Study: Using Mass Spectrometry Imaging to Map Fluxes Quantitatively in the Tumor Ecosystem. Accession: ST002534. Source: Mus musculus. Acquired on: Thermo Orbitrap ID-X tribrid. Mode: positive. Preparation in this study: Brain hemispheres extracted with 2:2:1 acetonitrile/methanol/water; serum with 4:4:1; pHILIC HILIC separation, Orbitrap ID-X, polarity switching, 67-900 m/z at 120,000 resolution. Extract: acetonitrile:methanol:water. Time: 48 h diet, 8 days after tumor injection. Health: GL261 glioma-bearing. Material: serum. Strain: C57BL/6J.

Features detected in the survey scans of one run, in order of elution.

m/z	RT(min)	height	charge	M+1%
159.157	5.65	1.1e4	-	-
392.228	5.65	1.1e4	-	-
237.185	5.65	1.0e4	-	-
187.126	5.65	9.5e3	-	-
185.117	5.65	9.1e3	-	-
190.119	5.69	1.1e5	1	24
283.042	5.69	4.1e4	-	-
122.093	5.69	3.0e4	-	-
151.096	5.69	2.7e4	-	-
284.134	5.69	2.0e4	-	-
182.048	5.69	1.7e4	-	-
70.065	5.72	8.7e4	-	-
290.135	5.72	7.2e4	-	-
306.155	5.72	2.8e4	-	-
291.138	5.72	2.4e4	-	-
292.141	5.72	1.8e4	-	-
330.073	5.72	1.6e4	-	-
233.149	5.72	1.3e4	-	-
408.222	5.72	1.1e4	-	-
96.081	5.72	8.1e3	-	-
365.174	5.76	1.4e5	1	21
112.076	5.76	7.9e4	-	-
132.066	5.76	5.6e4	-	-
197.090	5.76	1.9e4	-	-
212.089	5.76	1.3e4	-	-
354.908	5.76	9.6e3	-	-
474.893	5.76	9.2e3	-	-
212.128	5.76	9.1e3	-	-
168.102	5.76	8.5e3	-	-
151.061	5.76	8.2e3	-	-
220.133	5.76	7.4e3	-	-
248.095	5.80	1.6e5	1	11
211.058	5.80	3.8e4	-	-
231.068	5.80	3.5e4	-	-
117.066	5.80	1.9e4	-	-
209.073	5.80	1.7e4	-	-
207.066	5.80	1.3e4	-	-
129.055	5.80	1.3e4	-	-
158.081	5.80	1.1e4	-	-
547.915	5.80	1.1e4	-	-
391.961	5.80	9.8e3	-	-
237.148	5.80	7.8e3	-	-
90.021	5.80	7.2e3	-	-
620.437	5.80	6.6e3	-	-
206.063	5.83	4.5e4	-	-
250.111	5.83	3.4e4	-	-
250.051	5.83	2.1e4	-	-
469.938	5.83	1.6e4	-	-
247.129	5.83	1.6e4	-	-
212.101	5.83	1.6e4	-	-
212.089	5.83	1.4e4	-	-
336.202	5.83	1.1e4	-	-
127.075	5.83	9.6e3	-	-
155.070	5.83	8.2e3	-	-
276.930	5.83	8.1e3	-	-
149.060	5.83	8.1e3	-	-
239.128	5.83	6.5e3	-	-
116.107	5.83	6.3e3	-	-
107.072	5.83	6.0e3	-	-
203.053	5.87	1.3e5	-	-
176.971	5.87	6.6e4	-	-
204.056	5.87	5.5e4	-	-
176.128	5.87	4.4e4	-	-
205.059	5.87	4.2e4	-	-
383.116	5.87	2.5e4	-	-
380.048	5.87	2.4e4	-	-
384.119	5.87	2.3e4	-	-
386.126	5.87	2.3e4	-	-
385.123	5.87	2.3e4	-	-
236.938	5.87	2.2e4	-	-
385.004	5.87	2.0e4	-	-
387.129	5.87	1.4e4	-	-
308.030	5.87	1.4e4	-	-
212.090	5.87	1.3e4	-	-
204.117	5.87	1.1e4	-	-
257.149	5.87	1.1e4	-	-
126.021	5.91	1.4e5	-	-
199.101	5.91	1.2e5	-	-
201.107	5.91	8.1e4	1	22
200.104	5.91	6.4e4	-	-
298.956	5.91	4.6e4	-	-
302.071	5.91	4.5e4	-	-
134.081	5.91	4.3e4	-	-
386.146	5.91	3.3e4	-	-
387.150	5.91	2.9e4	-	-
388.153	5.91	2.7e4	-	-
389.156	5.91	2.7e4	-	-
307.026	5.91	2.6e4	-	-
180.087	5.91	2.5e4	-	-
303.074	5.91	2.2e4	-	-
390.160	5.91	1.9e4	-	-
281.030	5.91	1.3e4	-	-
181.090	5.91	1.2e4	-	-
305.081	5.91	1.2e4	-	-
232.128	5.91	6.4e3	-	-
122.094	5.94	2.6e4	-	-
182.093	5.94	8.1e3	-	-
126.066	5.98	4.6e4	-	-
195.088	5.98	1.0e4	-	-
144.066	6.01	6.7e4	-	-
120.069	6.01	3.7e4	-	-
204.087	6.01	3.7e4	-	-
98.060	6.01	2.9e4	-	-
302.135	6.01	2.5e4	-	-
303.139	6.01	2.2e4	-	-
198.043	6.01	1.2e4	-	-
620.124	6.05	1.2e5	1	21
745.139	6.05	8.6e4	-	-
300.129	6.05	7.1e4	-	-
126.027	6.05	3.9e4	-	-
301.132	6.05	3.4e4	-	-
370.095	6.05	2.4e4	-	-
314.134	6.05	1.9e4	-	-
309.129	6.05	1.1e4	-	-
186.076	6.05	8.3e3	-	-
120.068	6.08	8.1e4	-	-
311.124	6.08	6.4e4	-	-
751.095	6.08	6.0e4	-	-
126.026	6.08	4.0e4	-	-
251.070	6.08	3.9e4	-	-
312.127	6.08	3.7e4	-	-
313.130	6.08	2.9e4	-	-
121.063	6.08	2.6e4	-	-
126.017	6.08	2.4e4	-	-
870.154	6.08	2.1e4	-	-
74.061	6.08	2.0e4	-	-
384.207	6.08	1.7e4	-	-
351.159	6.12	7.9e4	-	-
378.047	6.12	3.6e4	-	-
191.103	6.15	1.5e5	-	-
127.021	6.15	1.2e5	-	-
114.055	6.15	9.0e4	-	-
127.019	6.15	7.3e4	-	-
398.033	6.15	7.3e4	-	-
773.077	6.15	6.6e4	-	-
523.048	6.15	6.2e4	-	-
143.048	6.15	4.6e4	-	-
628.076	6.15	3.9e4	-	-
99.055	6.15	3.2e4	-	-
235.913	6.19	1.6e5	-	-
116.143	6.19	1.5e5	-	-
310.098	6.19	1.3e5	-	-
171.149	6.19	1.3e5	-	-
186.106	6.19	1.2e5	-	-
247.140	6.19	1.1e5	-	-
280.092	6.19	1.1e5	-	-
199.101	6.19	1.0e5	-	-
195.123	6.19	9.9e4	-	-
252.144	6.19	9.6e4	-	-
219.098	6.19	8.8e4	-	-
100.112	6.19	7.5e4	-	-
345.078	6.19	7.3e4	-	-
136.062	6.19	7.2e4	-	-
169.086	6.19	6.6e4	-	-
201.107	6.19	6.5e4	-	-
336.088	6.19	6.2e4	-	-
221.104	6.19	6.1e4	-	-
200.104	6.19	6.0e4	-	-
362.084	6.19	5.9e4	-	-
288.075	6.19	5.9e4	-	-
387.180	6.19	5.8e4	-	-
283.102	6.19	5.8e4	-	-
219.134	6.19	5.4e4	-	-
174.128	6.19	5.1e4	-	-
80.045	6.19	5.1e4	-	-
203.053	6.19	4.6e4	-	-
98.984	6.19	4.6e4	-	-
112.076	6.19	4.5e4	-	-
180.087	6.19	4.2e4	-	-
206.154	6.19	4.1e4	-	-
248.143	6.19	3.8e4	-	-
312.104	6.19	3.5e4	-	-
105.954	6.19	3.4e4	-	-
161.107	6.19	3.1e4	-	-
214.253	6.19	3.0e4	-	-
151.087	6.19	2.9e4	-	-
875.838	6.19	2.9e4	-	-
127.050	6.19	2.8e4	-	-
93.070	6.19	2.4e4	-	-
173.408	6.22	7.0e4	-	-
125.096	6.22	2.1e4	-	-
90.057	6.29	1.2e5	-	-
87.079	6.29	6.9e4	-	-
90.058	6.29	5.5e4	-	-
270.118	6.29	5.3e4	-	-
217.014	6.29	3.0e4	-	-
282.099	6.29	2.4e4	-	-
131.626	6.29	1.9e4	-	-
136.048	6.33	8.4e4	-	-
136.088	6.33	4.1e4	-	-
72.055	6.33	3.9e4	-	-
115.063	6.33	2.0e4	-	-
90.056	6.36	1.4e5	-	-
154.059	6.36	1.3e5	-	-
132.088	6.36	9.8e4	-	-
151.070	6.36	9.0e4	-	-
343.165	6.36	3.1e4	-	-
132.111	6.36	3.1e4	-	-
151.096	6.36	3.1e4	-	-
110.027	6.40	1.4e5	-	-
210.054	6.40	3.8e4	-	-
175.071	6.43	1.6e5	-	-
129.066	6.43	8.1e4	-	-
217.129	6.47	1.2e5	-	-
193.047	6.47	1.6e4	-	-
166.107	6.47	1.4e4	-	-
186.112	6.47	1.2e4	-	-
108.068	6.47	1.1e4	-	-
143.082	6.47	1.0e4	-	-
130.047	6.50	1.0e5	-	-
222.079	6.50	6.1e4	-	-
415.211	6.50	5.3e4	-	-
287.136	6.50	4.5e4	-	-
109.101	6.50	4.4e4	-	-
84.081	6.50	4.0e4	-	-
155.107	6.50	3.7e4	-	-
125.107	6.50	3.6e4	-	-
286.133	6.50	3.3e4	-	-
282.279	6.50	3.2e4	-	-
159.157	6.50	3.0e4	-	-
242.223	6.50	2.7e4	-	-
330.073	6.50	2.7e4	-	-
167.107	6.50	2.6e4	-	-
107.086	6.50	2.4e4	-	-
147.083	6.50	2.3e4	-	-
81.053	6.50	2.3e4	-	-
170.056	6.50	2.2e4	-	-
145.979	6.50	2.2e4	-	-
99.044	6.50	2.2e4	-	-
241.154	6.50	2.2e4	-	-
143.154	6.50	2.1e4	-	-
214.180	6.50	2.0e4	-	-
259.165	6.50	2.0e4	-	-
268.104	6.50	1.8e4	-	-
214.144	6.50	1.7e4	-	-
161.096	6.50	1.7e4	-	-
444.332	6.50	1.6e4	-	-
142.086	6.50	1.6e4	-	-
404.206	6.50	1.6e4	-	-
165.091	6.50	1.6e4	-	-
136.076	6.50	1.6e4	-	-
144.102	6.50	1.6e4	-	-
139.112	6.50	1.5e4	-	-
99.080	6.50	1.5e4	-	-
140.082	6.50	1.4e4	-	-
215.175	6.50	1.4e4	-	-
153.054	6.50	1.4e4	-	-
318.191	6.50	1.3e4	-	-
209.117	6.50	1.3e4	-	-
186.149	6.50	1.2e4	-	-
171.138	6.50	1.2e4	-	-
488.358	6.50	1.1e4	-	-
296.155	6.54	1.6e5	-	-
118.065	6.54	1.5e5	-	-
189.123	6.54	1.4e5	-	-
315.127	6.54	1.4e5	-	-
160.108	6.54	1.4e5	-	-
111.055	6.54	1.3e5	-	-
116.071	6.54	1.3e5	-	-
192.102	6.54	1.3e5	-	-
173.408	6.54	1.2e5	-	-
98.060	6.54	1.1e5	-	-
178.123	6.54	1.1e5	-	-
170.118	6.54	1.0e5	-	-
146.092	6.54	9.8e4	-	-
225.054	6.54	9.5e4	-	-
195.123	6.54	9.2e4	-	-
316.131	6.54	9.0e4	-	-
262.051	6.54	8.9e4	-	-
172.068	6.54	8.7e4	-	-
172.133	6.54	8.3e4	-	-
194.084	6.54	8.1e4	-	-
152.032	6.54	8.0e4	-	-
107.060	6.54	7.4e4	-	-
185.032	6.54	7.3e4	-	-
121.089	6.54	7.1e4	-	-
453.343	6.54	6.9e4	-	-
250.119	6.54	6.9e4	-	-
139.095	6.54	6.8e4	-	-
134.045	6.54	6.7e4	-	-
317.134	6.54	6.5e4	-	-
237.911	6.54	6.4e4	-	-
95.086	6.54	6.4e4	-	-
302.196	6.54	6.2e4	-	-
91.054	6.54	6.0e4	-	-
713.332	6.54	5.9e4	2	72
297.159	6.54	5.9e4	-	-
118.123	6.54	5.8e4	-	-
192.138	6.54	5.8e4	-	-
269.247	6.54	5.8e4	-	-
228.196	6.54	5.4e4	-	-
318.137	6.54	5.3e4	-	-
116.034	6.54	5.2e4	-	-
158.096	6.54	5.1e4	-	-
714.837	6.54	4.9e4	2	67
121.101	6.54	4.9e4	-	-
298.162	6.54	4.9e4	-	-
192.044	6.54	4.8e4	-	-
102.129	6.54	4.5e4	-	-
163.133	6.54	4.4e4	-	-
228.232	6.54	4.3e4	-	-
239.149	6.54	4.1e4	-	-
112.039	6.54	4.0e4	-	-
153.035	6.54	4.0e4	-	-
139.075	6.54	4.0e4	-	-
157.134	6.54	4.0e4	-	-
104.081	6.54	3.9e4	-	-
387.180	6.54	3.9e4	-	-
126.066	6.54	3.9e4	-	-
255.159	6.54	3.8e4	-	-
288.140	6.54	3.8e4	-	-
325.143	6.54	3.7e4	-	-
156.138	6.54	3.6e4	-	-
141.091	6.54	3.6e4	-	-
186.036	6.54	3.6e4	-	-
432.238	6.54	3.6e4	-	-
285.129	6.54	3.5e4	-	-
338.342	6.54	3.5e4	-	-
247.166	6.54	3.5e4	-	-
712.830	6.54	3.4e4	-	-
135.048	6.54	3.4e4	-	-
298.053	6.54	3.4e4	-	-
105.084	6.54	3.4e4	-	-
368.425	6.54	3.3e4	-	-
146.154	6.54	3.3e4	-	-
145.097	6.54	3.3e4	-	-
576.410	6.54	3.2e4	-	-
304.175	6.54	3.2e4	-	-
290.269	6.54	3.1e4	-	-
532.385	6.54	3.1e4	-	-
460.194	6.54	3.1e4	-	-
209.165	6.54	3.0e4	-	-
179.107	6.54	3.0e4	-	-
99.055	6.54	3.0e4	-	-
115.075	6.54	3.0e4	-	-
154.123	6.54	2.9e4	-	-
208.027	6.54	2.9e4	-	-
213.149	6.54	2.8e4	-	-
182.085	6.54	2.8e4	-	-
129.102	6.54	2.8e4	-	-
123.092	6.54	2.8e4	-	-
226.180	6.54	2.8e4	-	-
250.051	6.54	2.6e4	-	-
200.165	6.54	2.6e4	-	-
154.086	6.54	2.6e4	-	-
156.102	6.54	2.6e4	-	-
680.480	6.54	2.6e4	-	-
182.118	6.54	2.5e4	-	-
128.107	6.54	2.5e4	-	-
165.102	6.54	2.4e4	-	-
106.065	6.54	2.4e4	-	-
104.062	6.54	2.4e4	-	-
226.144	6.54	2.3e4	-	-
125.096	6.54	2.3e4	-	-
138.055	6.54	2.3e4	-	-
147.072	6.58	3.1e4	-	-
160.133	6.58	8.7e3	-	-
155.043	6.65	3.5e4	-	-
177.025	6.65	3.1e4	-	-
248.020	6.65	1.5e4	-	-
173.092	6.69	3.6e4	-	-
127.087	6.69	2.5e4	-	-
285.119	6.69	1.7e4	-	-
122.093	6.69	1.1e4	-	-
212.100	6.69	1.1e4	-	-
162.112	6.69	1.0e4	-	-
172.169	6.69	8.7e3	-	-
177.106	6.72	1.6e5	-	-
176.962	6.72	9.6e4	-	-
173.021	6.72	9.4e4	-	-
272.980	6.72	7.8e4	-	-
195.003	6.72	6.6e4	-	-
250.998	6.72	6.6e4	-	-
190.107	6.72	5.7e4	-	-
384.115	6.72	4.6e4	-	-
216.985	6.72	3.8e4	-	-
254.008	6.72	3.6e4	-	-
275.990	6.72	3.6e4	-	-
201.102	6.72	3.6e4	-	-
198.013	6.72	3.2e4	-	-
160.097	6.72	2.6e4	-	-
231.098	6.72	2.3e4	-	-
112.051	6.72	2.2e4	-	-
87.044	6.72	2.2e4	-	-
133.063	6.72	1.9e4	-	-
123.117	6.72	1.4e4	-	-
174.095	6.72	1.4e4	-	-
163.075	6.72	1.3e4	-	-
192.033	6.72	1.2e4	-	-
163.112	6.72	1.1e4	-	-
279.093	6.72	1.1e4	-	-
137.060	6.72	1.1e4	-	-
123.093	6.72	1.1e4	-	-
122.081	6.72	1.1e4	-	-
290.160	6.72	1.1e4	-	-
149.096	6.72	9.5e3	-	-
184.133	6.72	9.0e3	-	-
182.154	6.72	8.6e3	-	-
123.102	6.72	8.5e3	-	-
175.148	6.72	8.5e3	-	-
